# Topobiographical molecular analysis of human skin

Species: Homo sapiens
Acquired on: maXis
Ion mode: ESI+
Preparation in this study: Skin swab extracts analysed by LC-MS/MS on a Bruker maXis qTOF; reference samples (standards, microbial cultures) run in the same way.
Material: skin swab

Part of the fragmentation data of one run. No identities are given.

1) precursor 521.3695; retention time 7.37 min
dominant (30-100%) | 283.263 284.268
intermediate (10-30%) | 509.848 510.349 512.323 512.827 518.361 518.865
minor (0-10%) | 133.085 177.116 285.268 286.269 296.156 305.160 435.219 501.841 510.856 511.353 511.859 513.328 513.835 519.366

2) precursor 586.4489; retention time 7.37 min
dominant (30-100%) | 283.263
intermediate (10-30%) | 133.085 284.269 311.295 577.906 578.401
minor (0-10%) | 102.069 109.100 177.118 282.872 285.275 312.304 337.108 351.744 399.679 533.658 575.719 576.057 578.027 578.912 580.379 580.833 581.386 581.714 583.374 584.408 584.713 584.910

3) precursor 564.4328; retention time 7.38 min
dominant (30-100%) | 283.263
intermediate (10-30%) | 284.265 555.889 556.393
minor (0-10%) | 115.109 117.091 124.086 133.086 134.090 221.136 285.268 311.300 386.211 500.997 546.349 547.380 556.002 556.887 557.399 557.883 558.365 558.864 559.368 561.001 562.379 562.888

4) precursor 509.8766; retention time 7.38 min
dominant (30-100%) | 283.263
intermediate (10-30%) | 111.043 284.266 285.269 336.816
minor (0-10%) | 91.053 131.077 133.087 178.123 194.943 252.123 316.187 336.977 350.813 380.758 410.692 467.787 485.800 486.093 501.340 504.361 507.277 507.778 508.276

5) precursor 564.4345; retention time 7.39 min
dominant (30-100%) | 283.263
intermediate (10-30%) | 284.266 555.888 556.392 558.364
minor (0-10%) | 118.095 124.078 133.087 144.074 175.132 176.136 178.126 204.157 214.157 233.173 239.232 263.193 284.700 333.190 370.765 429.250 491.271 516.077 553.875 556.895 558.869 562.380 562.668

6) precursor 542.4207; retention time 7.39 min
dominant (30-100%) | 283.263
intermediate (10-30%) | 284.266 533.877 534.378 536.356
minor (0-10%) | 133.084 177.112 219.105 252.171 311.295 333.182 415.355 438.160 511.867 531.860 534.883 535.386 536.854 537.354 539.355 539.512 540.380 540.451 540.879

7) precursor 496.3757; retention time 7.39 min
dominant (30-100%) | 283.262 487.833 490.313
intermediate (10-30%) | 284.268 488.339 490.816
minor (0-10%) | 133.085 137.060 155.068 156.064 177.090 177.114 186.042 205.113 208.099 230.114 238.093 239.242 240.237 413.328 455.304 479.392 480.400 485.331 488.839 489.985 491.300 494.364

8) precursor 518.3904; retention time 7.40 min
dominant (30-100%) | 283.264 511.866
intermediate (10-30%) | 284.268 509.846 512.313 512.365 512.822 512.879
minor (0-10%) | 124.083 145.069 203.116 239.142 239.246 281.240 305.166 321.178 327.011 348.760 436.364 440.310 454.320 454.854 468.339 485.760 510.838 514.343 515.365 516.204

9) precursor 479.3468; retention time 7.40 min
dominant (30-100%) | 283.264
intermediate (10-30%) | 284.263 468.301 468.800 469.304 476.815 477.313 477.810
minor (0-10%) | 113.129 133.086 139.076 153.162 163.061 177.117 195.124 239.156 254.065 256.142 259.107 261.123 265.161 309.712 349.181 360.705 371.225 371.777 470.937 476.289

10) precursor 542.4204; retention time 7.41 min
dominant (30-100%) | 283.264
intermediate (10-30%) | 284.266 533.879 534.380 536.353
minor (0-10%) | 95.087 97.099 102.067 133.085 134.091 141.123 177.112 193.013 265.171 276.164 285.272 317.709 331.745 377.209 415.340 523.329 523.421 534.880 536.858 537.361 539.017 540.450 540.876

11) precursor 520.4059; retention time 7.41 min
dominant (30-100%) | 283.263 511.863
intermediate (10-30%) | 284.266 512.366 514.339
minor (0-10%) | 133.086 177.109 222.147 239.232 254.141 276.153 282.247 285.267 333.191 351.231 417.278 485.291 509.853 510.803 512.867 513.367 514.845 515.343 518.365

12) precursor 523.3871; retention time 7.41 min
dominant (30-100%) | 283.263
intermediate (10-30%) | 284.266 511.863 512.366 514.340 520.378 520.879
minor (0-10%) | 95.085 109.102 133.085 177.112 239.239 265.161 285.270 416.332 421.239 457.279 459.374 499.324 512.867 513.367 514.843 515.344 521.379 521.876

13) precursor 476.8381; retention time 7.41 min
dominant (30-100%) | 283.262 468.297
intermediate (10-30%) | 284.267 307.184 465.818 468.803 469.297 474.332 475.335
minor (0-10%) | 110.105 111.050 125.059 151.041 155.065 177.119 233.079 263.145 263.177 286.269 296.141 314.288 371.240 387.281 429.007 446.296 466.822 470.859 474.823

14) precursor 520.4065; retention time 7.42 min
dominant (30-100%) | 283.263 511.865
intermediate (10-30%) | 284.267 512.364 514.342 514.844
minor (0-10%) | 89.059 109.102 113.060 133.084 177.113 221.142 240.108 243.157 285.270 298.181 351.249 377.204 392.751 415.345 503.351 510.345 512.793 512.870 513.376 514.898 515.343 518.363

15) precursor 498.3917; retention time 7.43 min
dominant (30-100%) | 283.263 489.851
intermediate (10-30%) | 284.265 490.351 492.328 492.828
minor (0-10%) | 109.099 133.086 177.113 178.121 221.139 232.148 239.236 276.154 285.270 298.167 327.285 333.191 370.785 373.218 377.213 415.345 445.826 481.839 490.853 490.901 493.330 496.385

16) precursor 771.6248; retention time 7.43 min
dominant (30-100%) | 173.153 231.196
intermediate (10-30%) | 115.112 116.115 117.091 174.157 232.194 233.178 289.239 291.219 311.294
minor (0-10%) | 125.939 175.131 175.159 176.131 189.152 217.056 226.121 239.146 271.191 309.233 312.293 341.844 347.282 463.372 481.388 518.877 541.388

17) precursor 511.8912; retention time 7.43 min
dominant (30-100%) | 283.262
intermediate (10-30%) | 133.087 284.269 285.288 429.299 430.305 500.818 508.823 509.784 510.245
minor (0-10%) | 155.097 217.956 221.073 233.061 243.126 252.174 282.340 322.918 347.188 392.789 414.800 415.201 486.799 501.320 503.352 509.329 510.280

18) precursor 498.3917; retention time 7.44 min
dominant (30-100%) | 283.263 489.852
intermediate (10-30%) | 284.267 490.352 492.329 492.830
minor (0-10%) | 133.085 177.110 199.125 221.142 232.131 239.240 265.165 274.185 276.155 295.689 298.164 333.189 436.809 467.827 490.571 490.854 491.352 493.336 496.424

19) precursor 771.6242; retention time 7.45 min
dominant (30-100%) | 115.111 173.154 174.157 231.196
intermediate (10-30%) | 175.135 232.199 233.172 289.236 291.211 292.222
minor (0-10%) | 117.092 132.110 159.139 173.123 219.105 233.073 249.212 252.190 293.224 309.226 312.299 344.090 347.276 349.260 367.134 426.318 508.334 542.407

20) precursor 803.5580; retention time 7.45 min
dominant (30-100%) | 283.265 284.266 311.291 547.282 799.552 800.566
intermediate (10-30%) | 115.073 129.921 179.029 190.116 255.974 264.185 285.263 292.179 304.840 360.226 498.325 515.260 548.275 575.689 633.435 722.445 741.854 782.533 797.528 797.611 799.495 801.034

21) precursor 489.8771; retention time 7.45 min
dominant (30-100%) | 283.265 413.326
intermediate (10-30%) | 102.065 284.262 391.342 392.346 408.369 414.332 478.809 481.846 482.357 487.286 488.274
minor (0-10%) | 133.086 210.008 223.955 243.154 251.045 254.145 309.202 310.868 311.229 327.259 337.919 370.744 405.071 478.307 487.787

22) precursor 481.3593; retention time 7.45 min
dominant (30-100%) | 283.263 470.313 478.828
intermediate (10-30%) | 284.268 470.814 479.331 479.834
minor (0-10%) | 96.085 123.117 131.068 133.086 177.111 199.121 210.121 232.127 239.237 241.140 243.142 254.139 265.165 276.152 285.274 320.184 382.339 395.277 441.281 471.314 478.298

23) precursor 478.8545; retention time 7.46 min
dominant (30-100%) | 283.263 470.317
intermediate (10-30%) | 284.266 467.837 468.340 470.818 476.356
minor (0-10%) | 109.105 133.087 174.075 199.124 221.137 227.105 239.237 276.153 283.163 285.269 333.188 340.200 441.274 459.816 468.844 469.340 471.316 471.823 476.850

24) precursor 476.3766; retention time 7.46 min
dominant (30-100%) | 283.263 470.314
intermediate (10-30%) | 284.269 467.837 468.340 470.816
minor (0-10%) | 103.049 133.086 142.981 199.127 282.257 283.059 285.270 295.686 298.167 321.184 324.209 340.214 377.214 392.813 395.758 395.790 459.335 464.556 465.830 468.838 469.347 471.301

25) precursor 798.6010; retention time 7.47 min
dominant (30-100%) | 283.264 285.271 794.564 795.573
intermediate (10-30%) | 284.266 311.295 781.526 782.532 796.572
minor (0-10%) | 131.068 132.925 133.088 173.089 233.172 287.141 296.200 312.311 327.213 330.208 334.190 363.888 481.306 593.281 681.442 733.727 755.503 769.502 795.484

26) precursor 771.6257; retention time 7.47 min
dominant (30-100%) | 173.154 231.196
intermediate (10-30%) | 115.111 117.094 174.156 175.159 232.197 289.235 291.222 541.401 700.733
minor (0-10%) | 173.115 175.136 232.133 233.173 241.112 251.185 287.222 293.234 310.234 327.292 378.655 463.357 567.348 601.727 651.384 665.833 730.096

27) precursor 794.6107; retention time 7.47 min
dominant (30-100%) | 133.085 283.262 791.624
intermediate (10-30%) | 99.045 175.134 217.074 220.151 222.168 290.238 291.208 311.296 331.213 372.909 386.655 455.287 543.412 567.893 592.676 611.231 661.500 699.707 738.501 778.518 779.706 781.539 785.958 790.616 791.937

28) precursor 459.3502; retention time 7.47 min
dominant (30-100%) | 283.262
intermediate (10-30%) | 239.236 284.265 448.299 449.309 457.343
minor (0-10%) | 133.085 155.095 166.088 177.111 188.104 199.132 210.123 221.138 232.127 259.084 283.169 298.171 309.195 312.265 340.203 399.787 441.279 448.800 456.781 456.817 457.304 457.823

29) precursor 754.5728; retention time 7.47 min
dominant (30-100%) | 283.264
intermediate (10-30%) | 233.181 284.267 311.292 737.505 738.507 739.517 741.232 752.071
minor (0-10%) | 135.116 166.129 173.156 299.239 328.256 367.191 377.920 388.012 388.780 464.257 503.245 540.547 584.342 587.344 693.552 713.708 725.366 751.573 752.620

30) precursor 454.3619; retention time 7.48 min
dominant (30-100%) | 283.263
intermediate (10-30%) | 284.268 445.827 446.325 448.303 448.803
minor (0-10%) | 97.111 123.112 133.088 135.119 169.190 188.101 210.112 232.130 239.235 252.168 254.142 276.161 318.704 324.202 326.878 394.801 407.789 435.363 446.830 449.296 449.325 452.388
